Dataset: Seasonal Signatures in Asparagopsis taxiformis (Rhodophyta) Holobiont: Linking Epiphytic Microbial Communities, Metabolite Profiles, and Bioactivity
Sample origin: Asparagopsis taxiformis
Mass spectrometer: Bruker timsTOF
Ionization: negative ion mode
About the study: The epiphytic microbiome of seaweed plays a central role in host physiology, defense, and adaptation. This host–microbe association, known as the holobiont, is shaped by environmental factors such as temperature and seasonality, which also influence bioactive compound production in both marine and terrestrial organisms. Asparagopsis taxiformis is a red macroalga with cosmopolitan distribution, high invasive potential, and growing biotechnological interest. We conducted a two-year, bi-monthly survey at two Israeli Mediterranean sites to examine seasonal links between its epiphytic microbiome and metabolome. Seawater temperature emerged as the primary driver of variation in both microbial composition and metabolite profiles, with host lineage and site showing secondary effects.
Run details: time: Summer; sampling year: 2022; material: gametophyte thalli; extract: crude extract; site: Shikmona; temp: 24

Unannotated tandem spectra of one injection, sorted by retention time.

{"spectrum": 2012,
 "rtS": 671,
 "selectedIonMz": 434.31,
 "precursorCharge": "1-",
 "mz_array": [312.29,116.93,337.31,145.03],
 "intensity_array": [100.0,26.2,24.6,23.6]}

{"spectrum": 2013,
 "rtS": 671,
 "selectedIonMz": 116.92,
 "mz_array": [116.93,100.93],
 "intensity_array": [100.0,45.1]}

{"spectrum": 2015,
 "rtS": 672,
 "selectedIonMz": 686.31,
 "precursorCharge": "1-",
 "mz_array": [641.57,642.57,116.93,312.30],
 "intensity_array": [100.0,39.3,7.2,4.6]}

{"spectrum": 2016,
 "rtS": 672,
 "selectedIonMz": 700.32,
 "mz_array": [641.57,642.57,312.29],
 "intensity_array": [100.0,29.1,6.1]}

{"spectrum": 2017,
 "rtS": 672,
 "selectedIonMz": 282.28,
 "mz_array": [223.04],
 "intensity_array": [100.0]}

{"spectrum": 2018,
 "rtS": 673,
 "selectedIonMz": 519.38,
 "mz_array": [473.38,474.39,475.38,186.11],
 "intensity_array": [100.0,41.0,9.4,5.9]}

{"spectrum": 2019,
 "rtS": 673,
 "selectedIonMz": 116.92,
 "mz_array": [116.93,100.93],
 "intensity_array": [100.0,44.5]}

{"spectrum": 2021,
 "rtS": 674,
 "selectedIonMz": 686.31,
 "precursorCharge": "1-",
 "mz_array": [641.57,642.58,514.25,134.89,643.58],
 "intensity_array": [100.0,31.3,4.2,3.5,3.3]}

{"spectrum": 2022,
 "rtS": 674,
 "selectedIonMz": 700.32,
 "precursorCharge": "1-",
 "mz_array": [641.57,642.58,312.29],
 "intensity_array": [100.0,23.6,7.3]}

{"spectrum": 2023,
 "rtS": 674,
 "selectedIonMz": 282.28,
 "mz_array": [105.65],
 "intensity_array": [100.0]}

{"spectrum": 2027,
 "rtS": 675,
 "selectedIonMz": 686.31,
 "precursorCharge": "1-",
 "mz_array": [641.57,642.58,116.93,134.90,312.30,588.25,264.99],
 "intensity_array": [100.0,29.0,6.8,5.9,5.1,4.1,3.7]}

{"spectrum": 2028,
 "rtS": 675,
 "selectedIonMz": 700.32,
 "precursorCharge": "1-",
 "mz_array": [641.57,642.58,312.29],
 "intensity_array": [100.0,27.3,10.1]}

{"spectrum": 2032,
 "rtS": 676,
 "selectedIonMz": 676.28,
 "mz_array": [617.48,283.29,126.91,617.47],
 "intensity_array": [100.0,90.4,88.5,73.1]}

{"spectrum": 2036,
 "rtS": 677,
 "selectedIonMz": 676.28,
 "mz_array": [617.49,284.26,654.39],
 "intensity_array": [100.0,80.0,67.7]}

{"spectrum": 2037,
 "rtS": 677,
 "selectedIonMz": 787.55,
 "mz_array": [787.55,785.67,116.93,531.37,770.65,533.37,769.64,787.67,144.99],
 "intensity_array": [100.0,77.5,54.4,47.3,23.5,20.4,19.4,18.4,13.6]}

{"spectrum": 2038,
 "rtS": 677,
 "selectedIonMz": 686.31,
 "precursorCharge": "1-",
 "mz_array": [641.57,642.58,134.89,312.29,357.28,456.27,126.91,395.24],
 "intensity_array": [100.0,32.5,11.2,10.1,5.9,3.8,3.5,3.5]}

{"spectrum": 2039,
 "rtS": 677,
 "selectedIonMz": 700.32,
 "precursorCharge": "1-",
 "mz_array": [641.57,642.58,312.29,516.29],
 "intensity_array": [100.0,30.7,15.5,3.3]}

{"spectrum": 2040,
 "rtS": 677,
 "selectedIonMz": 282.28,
 "mz_array": [117.93],
 "intensity_array": [100.0]}

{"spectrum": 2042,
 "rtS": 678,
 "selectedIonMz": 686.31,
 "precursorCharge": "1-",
 "mz_array": [641.57,642.57,312.29,134.89,313.30],
 "intensity_array": [100.0,35.7,9.3,4.6,4.4]}

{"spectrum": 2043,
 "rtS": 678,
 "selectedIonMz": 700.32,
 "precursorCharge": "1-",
 "mz_array": [641.57,642.58,312.29,496.28,313.29],
 "intensity_array": [100.0,27.3,10.6,3.6,3.1]}

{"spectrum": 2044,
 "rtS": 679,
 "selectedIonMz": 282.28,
 "mz_array": [281.25],
 "intensity_array": [100.0]}

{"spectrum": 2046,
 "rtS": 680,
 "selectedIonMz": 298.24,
 "mz_array": [221.07,239.08],
 "intensity_array": [100.0,38.0]}

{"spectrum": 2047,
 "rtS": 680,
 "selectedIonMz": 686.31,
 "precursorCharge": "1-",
 "mz_array": [641.57,642.57,312.29,134.90],
 "intensity_array": [100.0,30.7,7.1,3.7]}

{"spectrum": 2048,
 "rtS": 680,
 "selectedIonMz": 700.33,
 "mz_array": [641.57,642.58,312.29,313.30],
 "intensity_array": [100.0,29.1,17.9,4.3]}

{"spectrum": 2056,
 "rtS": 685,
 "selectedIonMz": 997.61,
 "mz_array": [937.59,938.59,301.22,635.36,397.13,997.61,700.37,255.23,939.60],
 "intensity_array": [100.0,67.6,28.3,16.6,15.2,15.2,13.5,12.3,9.2]}

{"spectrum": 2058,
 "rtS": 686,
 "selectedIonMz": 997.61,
 "mz_array": [937.59,938.59,301.22,681.35,635.37,939.60,997.61,397.14,700.37,653.38,255.23,301.24,302.22,682.35,379.12,940.61],
 "intensity_array": [100.0,47.4,39.0,19.1,15.7,15.0,11.9,11.2,9.2,8.3,7.6,7.6,7.2,6.4,5.9,5.4]}

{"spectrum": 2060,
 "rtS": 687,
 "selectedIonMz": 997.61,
 "mz_array": [937.59,938.60,301.22,939.60,997.61,635.37,397.13,379.13,653.38,681.33,636.36,654.38,938.54,343.10,255.23],
 "intensity_array": [100.0,61.7,24.3,19.2,15.4,13.3,10.2,10.1,9.1,7.0,6.7,6.1,6.1,5.1,4.7]}

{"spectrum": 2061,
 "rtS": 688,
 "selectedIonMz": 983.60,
 "mz_array": [937.59,983.60,301.22,938.59,397.14,379.13,681.35,635.37,302.22,653.38,341.11],
 "intensity_array": [100.0,86.7,48.9,48.9,44.2,40.3,35.6,30.5,28.8,19.3,17.6]}

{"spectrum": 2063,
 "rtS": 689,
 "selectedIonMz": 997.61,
 "mz_array": [937.59,938.59,301.22,635.36,681.35,939.59,997.62,255.24,379.13,397.13,653.38,654.38,937.28,700.37,682.36],
 "intensity_array": [100.0,38.9,32.3,15.2,15.0,13.7,11.8,11.4,11.3,11.2,6.7,5.9,5.5,5.2,4.9]}

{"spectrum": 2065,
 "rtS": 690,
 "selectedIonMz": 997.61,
 "mz_array": [937.59,938.60,301.22,255.23,397.13,681.35,379.13,635.37,939.60,699.35,938.56,653.37,997.60,654.38,257.23,700.35,251.05,343.22],
 "intensity_array": [100.0,73.0,43.9,24.6,22.8,17.3,16.1,15.2,13.0,12.4,11.6,10.3,9.7,8.7,6.5,6.2,5.6,5.6]}
